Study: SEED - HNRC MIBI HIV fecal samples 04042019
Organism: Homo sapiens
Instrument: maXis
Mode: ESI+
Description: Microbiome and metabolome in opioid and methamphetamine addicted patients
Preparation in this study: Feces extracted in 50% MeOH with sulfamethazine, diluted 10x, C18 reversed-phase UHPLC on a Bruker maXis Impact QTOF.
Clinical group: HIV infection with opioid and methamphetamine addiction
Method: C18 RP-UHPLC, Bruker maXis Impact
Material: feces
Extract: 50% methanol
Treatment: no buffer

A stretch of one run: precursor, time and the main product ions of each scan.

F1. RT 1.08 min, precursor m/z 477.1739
150.064,"0.068";
174.080,"0.050";
191.104,"1.000";
192.104,"0.089";
301.142,"0.105";
304.146,"0.081";
405.051,"0.064";
477.169,"0.177"

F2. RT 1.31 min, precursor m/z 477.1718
134.043,"0.025";
150.064,"0.062";
174.076,"0.031";
191.104,"1.000";
192.108,"0.118";
301.141,"0.051";
302.138,"0.024";
459.160,"0.042";
477.174,"0.142"

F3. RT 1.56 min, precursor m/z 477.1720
151.072,"0.165";
161.060,"0.076";
189.088,"0.807";
190.090,"0.041";
191.104,"1.000";
192.104,"0.127";
193.085,"0.051";
247.128,"0.075";
285.148,"0.066";
477.172,"0.145"

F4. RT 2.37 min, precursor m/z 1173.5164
186.076,"0.182";
204.086,"0.729";
229.155,"0.265";
231.096,"0.215";
344.181,"0.778";
366.140,"0.286";
459.246,"1.000";
460.251,"0.162";
569.218,"0.296";
662.326,"0.256"

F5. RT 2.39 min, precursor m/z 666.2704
191.102,"1.000";
192.107,"0.156";
259.094,"0.075";
287.159,"0.590";
288.167,"0.157";
301.139,"0.057";
463.193,"0.323";
464.196,"0.084";
622.022,"0.058";
666.271,"0.284"

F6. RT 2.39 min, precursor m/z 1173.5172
186.077,"0.204";
204.087,"0.916";
229.155,"0.384";
231.096,"0.298";
344.182,"0.879";
366.140,"0.444";
459.244,"1.000";
460.248,"0.332";
569.216,"0.340";
662.325,"0.352"

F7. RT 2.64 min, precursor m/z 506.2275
101.070,"0.171";
150.057,"0.154";
167.080,"0.182";
201.123,"1.000";
202.126,"0.140";
213.086,"0.198";
229.117,"0.160";
260.107,"0.532";
261.092,"0.253";
278.117,"0.119"

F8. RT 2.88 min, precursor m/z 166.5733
84.959,"0.150";
109.044,"0.141";
116.048,"0.196";
128.049,"0.194";
135.047,"0.289";
136.055,"1.000";
148.056,"0.694";
155.059,"0.418";
161.027,"0.190";
163.066,"0.912"

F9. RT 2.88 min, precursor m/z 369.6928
203.061,"0.087";
204.068,"0.076";
205.077,"0.102";
231.092,"0.104";
245.108,"1.000";
246.110,"0.063";
268.146,"0.121";
288.150,"0.916";
289.155,"0.068";
332.141,"0.380"

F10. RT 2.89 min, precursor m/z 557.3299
120.081,"0.085";
200.141,"0.264";
203.101,"0.458";
210.122,"0.102";
228.135,"0.076";
229.156,"0.252";
288.152,"0.076";
300.154,"1.000";
332.142,"0.147";
341.221,"0.116"

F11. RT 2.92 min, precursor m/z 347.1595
227.119,"0.327";
245.108,"0.736";
246.115,"0.154";
255.110,"0.209";
273.123,"1.000";
287.140,"0.247";
302.165,"0.447";
315.134,"0.202";
328.144,"0.244";
347.161,"0.170"

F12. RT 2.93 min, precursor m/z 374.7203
84.082,"0.067";
231.091,"0.104";
245.108,"0.666";
246.114,"0.096";
252.134,"0.063";
268.144,"0.076";
288.148,"1.000";
289.154,"0.201";
332.140,"0.629";
333.148,"0.113"

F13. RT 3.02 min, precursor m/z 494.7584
74.059,"0.092";
159.112,"1.000";
187.106,"0.187";
188.070,"0.745";
189.073,"0.103";
205.096,"0.692";
245.091,"0.099";
288.132,"0.096";
306.144,"0.485";
307.145,"0.114"

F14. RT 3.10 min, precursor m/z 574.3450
70.065,"0.064";
185.162,"0.067";
215.138,"1.000";
216.143,"0.155";
217.083,"0.150";
225.119,"0.054";
233.149,"0.055";
243.136,"0.218";
245.075,"0.116";
342.207,"0.053"

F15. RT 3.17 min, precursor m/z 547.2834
136.075,"1.000";
183.149,"0.158";
207.112,"0.132";
233.091,"0.124";
233.130,"0.260";
244.166,"0.694";
251.102,"0.204";
261.124,"0.371";
279.098,"0.274";
454.298,"0.189"

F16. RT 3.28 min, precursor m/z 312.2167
85.029,"0.066";
195.092,"0.330";
196.076,"0.075";
220.067,"0.064";
221.107,"1.000";
222.110,"0.088";
228.044,"0.064";
247.120,"0.065";
264.149,"0.685";
265.152,"0.088"

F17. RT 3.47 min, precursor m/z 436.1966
86.097,"0.033";
152.107,"0.051";
161.058,"0.066";
189.054,"0.480";
190.058,"0.062";
274.145,"1.000";
275.149,"0.197";
416.069,"0.049";
434.078,"0.040";
436.197,"0.043"

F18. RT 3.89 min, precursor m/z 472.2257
88.023,"0.048";
203.067,"0.051";
212.140,"0.057";
241.136,"0.090";
247.129,"0.087";
279.094,"0.599";
280.097,"0.193";
299.139,"1.000";
300.141,"0.151"

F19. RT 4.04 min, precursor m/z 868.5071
868.506,"1.000"

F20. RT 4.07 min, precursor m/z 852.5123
852.512,"1.000"

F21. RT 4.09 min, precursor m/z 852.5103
852.258,"0.005";
852.313,"0.008";
852.512,"1.000"

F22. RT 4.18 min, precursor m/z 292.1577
107.049,"0.039";
117.070,"0.063";
131.047,"0.034";
145.065,"0.182";
155.061,"0.053";
158.976,"1.000";
159.980,"0.085";
160.973,"0.557";
161.975,"0.050";
162.971,"0.071"

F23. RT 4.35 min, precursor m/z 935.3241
299.140,"0.162";
475.170,"0.216";
583.254,"0.105";
584.263,"0.077";
759.283,"0.327";
760.290,"0.163";
761.297,"0.065";
917.314,"0.257";
918.304,"0.065";
935.325,"1.000"

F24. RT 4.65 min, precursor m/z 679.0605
141.017,"0.089";
181.010,"0.163";
199.021,"1.000";
200.024,"0.060";
299.142,"0.049";
307.009,"0.066";
503.027,"0.359";
504.030,"0.101";
505.024,"0.256";
507.025,"0.043"

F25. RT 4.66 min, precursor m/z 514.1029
141.017,"0.281";
202.076,"0.062";
206.066,"0.157";
224.075,"0.089";
238.054,"1.000";
239.056,"0.188";
240.051,"0.280";
273.023,"0.744";
274.027,"0.131";
275.021,"0.508"

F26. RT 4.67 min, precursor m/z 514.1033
141.018,"0.210";
206.065,"0.142";
224.075,"0.058";
238.054,"1.000";
239.055,"0.199";
240.052,"0.282";
273.023,"0.663";
274.026,"0.143";
275.019,"0.450";
276.025,"0.062"

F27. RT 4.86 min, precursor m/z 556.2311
142.938,"1.000";
144.934,"0.066";
201.166,"0.065";
321.257,"0.098";
339.267,"0.088";
340.271,"0.059";
436.281,"0.263";
437.284,"0.082";
458.264,"0.145";
476.273,"0.098"

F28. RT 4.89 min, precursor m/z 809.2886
205.097,"0.050";
299.139,"1.000";
300.142,"0.202";
301.119,"0.095";
317.114,"0.057";
327.134,"0.058";
411.156,"0.128";
585.171,"0.055";
603.184,"0.070";
809.287,"0.771"

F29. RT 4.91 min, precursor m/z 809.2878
255.112,"0.053";
286.131,"0.054";
299.139,"1.000";
300.142,"0.207";
301.117,"0.105";
317.113,"0.102";
327.133,"0.068";
411.156,"0.076";
515.229,"0.047";
809.288,"0.713"

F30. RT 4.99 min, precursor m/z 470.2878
135.118,"0.031";
142.935,"0.030";
169.108,"0.043";
395.248,"0.043";
454.291,"0.470";
455.292,"0.091";
470.289,"1.000"

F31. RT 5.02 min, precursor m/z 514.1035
107.049,"0.092";
141.018,"0.172";
145.064,"0.319";
158.976,"1.000";
159.980,"0.068";
160.973,"0.500";
206.065,"0.079";
291.034,"0.875";
292.037,"0.169";
293.031,"0.548"

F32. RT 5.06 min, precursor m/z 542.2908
162.112,"1.000";
163.114,"0.164";
253.195,"0.033";
339.174,"0.072";
366.292,"0.035";
381.187,"0.069";
483.216,"0.089";
484.221,"0.085"

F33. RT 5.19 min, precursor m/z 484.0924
129.070,"0.274";
141.019,"0.036";
158.976,"1.000";
159.979,"0.066";
160.973,"0.570";
161.975,"0.038";
192.049,"0.039";
275.038,"0.440";
276.042,"0.062";
277.035,"0.232"

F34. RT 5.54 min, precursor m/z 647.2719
190.086,"0.075";
255.111,"0.070";
299.138,"1.000";
300.141,"0.231";
301.119,"0.121";
327.133,"0.089";
329.151,"0.067";
441.165,"0.173";
443.183,"0.138";
647.272,"0.510"

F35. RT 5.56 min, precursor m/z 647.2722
255.111,"0.096";
286.131,"0.072";
299.139,"1.000";
300.143,"0.209";
301.119,"0.095";
327.135,"0.116";
441.164,"0.116";
443.180,"0.130";
470.286,"0.101";
647.270,"0.324"

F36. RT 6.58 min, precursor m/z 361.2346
249.110,"0.055";
361.234,"1.000"

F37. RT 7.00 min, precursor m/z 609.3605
321.207,"0.054";
345.239,"0.201";
551.370,"0.055";
609.361,"1.000"

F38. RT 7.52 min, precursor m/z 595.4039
317.178,"1.000";
318.181,"0.177";
319.180,"0.022";
323.199,"0.028";
335.189,"0.490";
336.192,"0.134";
337.194,"0.035"

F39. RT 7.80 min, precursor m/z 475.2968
120.080,"0.215";
147.115,"0.051";
161.133,"0.044";
251.047,"0.892";
252.049,"0.177";
307.109,"1.000";
308.114,"0.173";
363.172,"0.699";
364.175,"0.123";
419.237,"0.047"

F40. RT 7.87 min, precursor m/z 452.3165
91.053,"0.079";
120.080,"0.410";
121.083,"0.101";
166.084,"0.157";
188.074,"0.053";
269.224,"0.057";
450.296,"1.000"

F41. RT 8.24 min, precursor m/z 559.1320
223.063,"0.027";
225.054,"0.037";
282.049,"0.021";
283.046,"0.023";
287.006,"0.023";
301.206,"0.020";
302.061,"0.019";
356.065,"0.020";
357.068,"0.069";
559.132,"1.000"

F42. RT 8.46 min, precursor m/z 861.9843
126.054,"0.181";
138.055,"0.107";
144.064,"0.108";
168.065,"0.136";
186.076,"0.328";
204.086,"1.000";
264.269,"0.488";
366.138,"0.158";
520.508,"0.300";
521.512,"0.139"

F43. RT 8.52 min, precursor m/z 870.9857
126.055,"0.099";
138.055,"0.184";
144.063,"0.105";
186.076,"0.375";
204.085,"1.000";
366.141,"0.097";
538.523,"0.357";
539.515,"0.112";
556.530,"0.320";
557.534,"0.145"

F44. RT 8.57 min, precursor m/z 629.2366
331.040,"0.021";
331.103,"1.000";
332.108,"0.180";
333.110,"0.029";
343.105,"0.326";
344.106,"0.063"

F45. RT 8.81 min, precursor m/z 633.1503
223.063,"0.045";
225.058,"0.030";
268.995,"0.033";
299.061,"0.030";
301.062,"0.029";
355.068,"0.048";
356.073,"0.048";
357.069,"0.091";
358.068,"0.037";
633.149,"1.000"

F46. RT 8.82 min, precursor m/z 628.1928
223.063,"0.445";
225.042,"0.175";
281.051,"0.202";
285.009,"0.239";
299.061,"0.367";
331.104,"0.568";
343.102,"0.204";
355.069,"1.000";
356.070,"0.358";
357.067,"0.226"

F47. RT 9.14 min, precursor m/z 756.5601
576.496,"0.007";
756.560,"1.000"

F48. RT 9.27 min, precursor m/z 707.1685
73.046,"0.015";
184.889,"0.025";
283.053,"0.014";
285.013,"0.017";
355.069,"0.041";
356.070,"0.032";
357.066,"0.032";
361.027,"0.020";
363.021,"0.014";
707.168,"1.000"

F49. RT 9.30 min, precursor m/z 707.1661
223.063,"0.027";
285.015,"0.023";
343.018,"0.026";
355.069,"0.027";
356.063,"0.025";
357.066,"0.069";
358.067,"0.033";
372.097,"0.025";
431.084,"0.034";
707.168,"1.000"

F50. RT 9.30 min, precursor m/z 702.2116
223.065,"0.326";
267.000,"0.205";
281.051,"0.193";
285.007,"0.335";
297.080,"0.176";
299.061,"0.383";
341.019,"0.272";
355.071,"1.000";
356.069,"0.304";
371.098,"0.280"

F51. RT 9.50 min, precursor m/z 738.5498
484.326,"0.010";
738.550,"1.000"

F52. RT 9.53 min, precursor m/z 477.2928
80.948,"0.090";
147.117,"0.106";
177.008,"0.058";
184.887,"0.082";
253.041,"1.000";
254.045,"0.095";
271.052,"0.060";
309.106,"0.350";
310.110,"0.096";
365.168,"0.229"

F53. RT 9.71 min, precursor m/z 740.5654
149.043,"0.019";
221.083,"0.021";
281.051,"0.038";
299.061,"0.055";
300.062,"0.018";
341.016,"0.022";
359.028,"0.030";
415.038,"0.018";
738.553,"0.018";
740.566,"1.000"

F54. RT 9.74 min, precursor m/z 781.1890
283.046,"0.025";
299.059,"0.042";
355.070,"0.061";
356.072,"0.043";
357.071,"0.060";
358.067,"0.024";
361.028,"0.028";
373.099,"0.026";
431.095,"0.024";
781.189,"1.000"

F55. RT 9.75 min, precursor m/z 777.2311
167.055,"0.165";
223.062,"0.509";
281.050,"0.250";
299.060,"0.299";
355.070,"1.000";
356.068,"0.481";
357.064,"0.286";
359.029,"0.446";
371.099,"0.636";
430.086,"0.178"

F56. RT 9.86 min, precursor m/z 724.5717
226.951,"0.025";
724.568,"1.000"

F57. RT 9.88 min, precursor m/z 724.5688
80.949,"0.070";
724.569,"1.000"

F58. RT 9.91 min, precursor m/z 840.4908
286.980,"0.019";
342.780,"0.014";
576.508,"0.013";
720.536,"0.039";
721.517,"0.016";
840.490,"1.000"

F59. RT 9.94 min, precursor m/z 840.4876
216.921,"0.021";
286.977,"0.029";
720.535,"0.067";
721.546,"0.026";
840.487,"1.000"

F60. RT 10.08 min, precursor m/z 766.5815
216.923,"0.042";
766.584,"1.000"

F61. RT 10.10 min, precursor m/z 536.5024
184.887,"0.107";
236.238,"0.122";
250.256,"0.145";
262.252,"1.000";
263.255,"0.171";
264.268,"0.113";
280.264,"0.179";
281.294,"0.081";
282.280,"0.614";
299.305,"0.163"

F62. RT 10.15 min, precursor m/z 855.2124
282.050,"0.042";
299.065,"0.061";
355.070,"0.177";
356.071,"0.141";
357.064,"0.124";
359.031,"0.046";
371.103,"0.066";
372.103,"0.039";
373.098,"0.061";
855.206,"1.000"

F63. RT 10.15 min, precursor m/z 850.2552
223.064,"0.314";
281.049,"0.169";
285.009,"0.179";
299.061,"0.319";
355.069,"1.000";
356.068,"0.310";
357.068,"0.245";
359.028,"0.208";
371.100,"0.420";
429.091,"0.250"

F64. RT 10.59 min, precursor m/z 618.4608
413.978,"0.085";
415.976,"0.072";
455.986,"0.099";
475.993,"0.108";
477.984,"0.105";
540.005,"0.519";
558.014,"0.167";
560.501,"1.000";
561.505,"0.469";
562.508,"0.119"

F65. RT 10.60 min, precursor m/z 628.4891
90.976,"0.029";
158.965,"0.034";
216.920,"0.035";
264.266,"0.028";
560.502,"1.000";
561.506,"0.336";
562.504,"0.067";
563.520,"0.022";
625.390,"0.174";
626.393,"0.063"

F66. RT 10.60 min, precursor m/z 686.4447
216.922,"0.107";
226.949,"0.067";
560.502,"1.000";
561.502,"0.359";
562.508,"0.087";
683.545,"0.070";
686.445,"0.081"

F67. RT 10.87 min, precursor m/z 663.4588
383.136,"0.062";
439.202,"0.296";
495.266,"1.000";
496.271,"0.345";
551.329,"0.763";
552.333,"0.261";
607.391,"0.449";
607.468,"0.088";
608.396,"0.171";
663.451,"0.107"

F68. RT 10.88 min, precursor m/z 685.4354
685.435,"1.000"

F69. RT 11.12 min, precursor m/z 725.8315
80.944,"0.047";
158.964,"0.100";
216.924,"0.088";
226.952,"0.144";
685.435,"0.420";
686.441,"0.316";
687.449,"0.084";
725.829,"1.000"

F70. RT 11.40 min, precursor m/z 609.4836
90.975,"0.086";
158.961,"0.037";
200.949,"0.103";
216.921,"0.058";
283.269,"0.046";
327.226,"1.000";
328.230,"0.139";
607.315,"0.034";
609.482,"0.407"

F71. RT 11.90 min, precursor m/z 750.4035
226.949,"0.028";
693.355,"0.028";
709.382,"1.000";
710.384,"0.381";
711.381,"0.502";
712.382,"0.221";
713.388,"0.027"
